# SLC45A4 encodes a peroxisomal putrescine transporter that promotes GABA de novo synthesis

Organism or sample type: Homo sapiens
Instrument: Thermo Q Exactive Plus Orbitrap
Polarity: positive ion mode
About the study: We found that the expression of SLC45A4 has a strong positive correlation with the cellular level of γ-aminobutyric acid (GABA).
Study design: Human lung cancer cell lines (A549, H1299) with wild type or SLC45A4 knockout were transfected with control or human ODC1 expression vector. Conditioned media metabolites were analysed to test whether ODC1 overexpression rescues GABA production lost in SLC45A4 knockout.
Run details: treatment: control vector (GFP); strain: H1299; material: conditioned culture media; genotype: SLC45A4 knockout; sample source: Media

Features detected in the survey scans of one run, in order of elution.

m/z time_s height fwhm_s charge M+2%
297.218 119 1.8e5 5 - -
402.234 119 1.7e5 4 - -
377.233 119 1.6e5 5 2 -
389.258 119 1.6e5 5 - -
395.239 119 1.5e5 5 - -
592.391 119 1.5e5 4 - -
349.122 119 1.4e5 3 - -
696.438 119 1.4e5 4 - -
174.149 119 1.3e5 4 - -
736.433 119 1.2e5 5 - -
401.263 119 1.2e5 4 - -
328.212 119 1.2e5 4 - -
84.056 119 1.1e5 5 - -
321.131 119 1.1e5 4 - -
368.255 119 1.1e5 4 - -
275.110 119 1.1e5 10 - -
191.092 119 1.0e5 4 - -
357.236 119 1.0e5 4 - -
214.984 119 1.0e5 5 - -
291.117 119 9.8e4 4 - -
326.196 119 9.7e4 4 - -
446.260 119 9.4e4 4 - -
263.121 119 9.1e4 3 - -
807.519 119 8.7e4 4 2 -
144.175 119 8.6e4 4 - -
235.118 119 8.4e4 4 - -
200.237 119 8.4e4 4 - -
176.071 119 8.4e4 4 - -
167.118 119 8.2e4 9 - -
544.340 119 8.2e4 4 - -
494.325 119 8.2e4 3 - -
308.185 119 8.2e4 4 - -
780.459 119 7.7e4 4 - -
423.275 119 7.5e4 5 - -
182.191 119 7.5e4 3 - -
253.128 119 7.5e4 5 - -
439.265 119 7.3e4 4 - -
490.286 119 7.0e4 3 - -
253.191 119 6.7e4 16 - -
185.129 119 6.5e4 10 - -
241.116 119 6.2e4 8 - -
211.181 119 6.2e4 6 - -
437.793 119 6.1e4 3 - -
236.165 119 6.1e4 5 - -
379.751 119 6.1e4 3 - -
252.207 119 5.9e4 3 - -
788.616 119 5.7e4 4 - -
146.060 119 5.4e4 4 - -
467.299 119 4.8e4 2 - -
231.207 119 4.8e4 1 - -
268.191 119 4.5e4 3 - -
209.103 120 2.0e5 5 - -
182.081 120 1.3e5 4 - -
157.170 120 1.3e5 5 - -
201.196 120 1.2e5 3 - -
155.118 120 1.2e5 5 - -
207.144 120 1.1e5 4 - -
150.055 120 1.1e5 4 - -
305.158 120 9.8e4 5 - -
399.748 120 8.8e4 4 - -
327.201 120 8.6e4 4 - -
240.181 120 8.5e4 12 - -
112.112 120 8.5e4 5 - -
227.176 120 7.9e4 4 - -
724.469 120 6.6e4 4 - -
139.087 120 5.9e4 9 - -
126.092 120 5.2e4 7 - -
226.165 120 4.8e4 67 - -
178.073 120 4.4e4 6 - -
126.066 120 1.1e5 5 - -
340.197 120 6.2e4 6 - -
155.154 120 5.2e4 6 - -
231.084 120 1.7e5 7 - -
428.250 120 1.6e5 5 - -
443.273 120 1.3e5 4 - -
184.003 120 1.2e5 7 - -
565.362 120 1.2e5 4 - -
437.291 120 1.2e5 4 - -
605.358 120 1.0e5 4 - -
172.058 120 1.0e5 11 - -
168.102 120 9.4e4 15 - -
517.306 120 6.7e4 4 - -
251.176 120 6.2e4 5 - -
319.137 120 6.2e4 6 - -
829.532 120 5.9e4 3 - -
168.138 120 5.8e4 21 - -
178.023 120 5.6e4 3 - -
88.040 120 5.0e4 2 - -
415.780 120 4.9e4 3 - -
399.250 121 2.4e5 22 - -
261.131 121 2.0e5 5 - -
225.030 121 1.3e5 6 - -
332.183 121 8.5e4 3 - -
353.091 121 7.6e4 3 - -
347.083 121 7.5e4 3 - -
101.108 121 7.4e4 42 - -
503.331 121 6.2e4 4 - -
357.087 121 5.8e4 3 - -
280.191 121 5.5e4 2 - -
163.100 121 6.8e4 8 - -
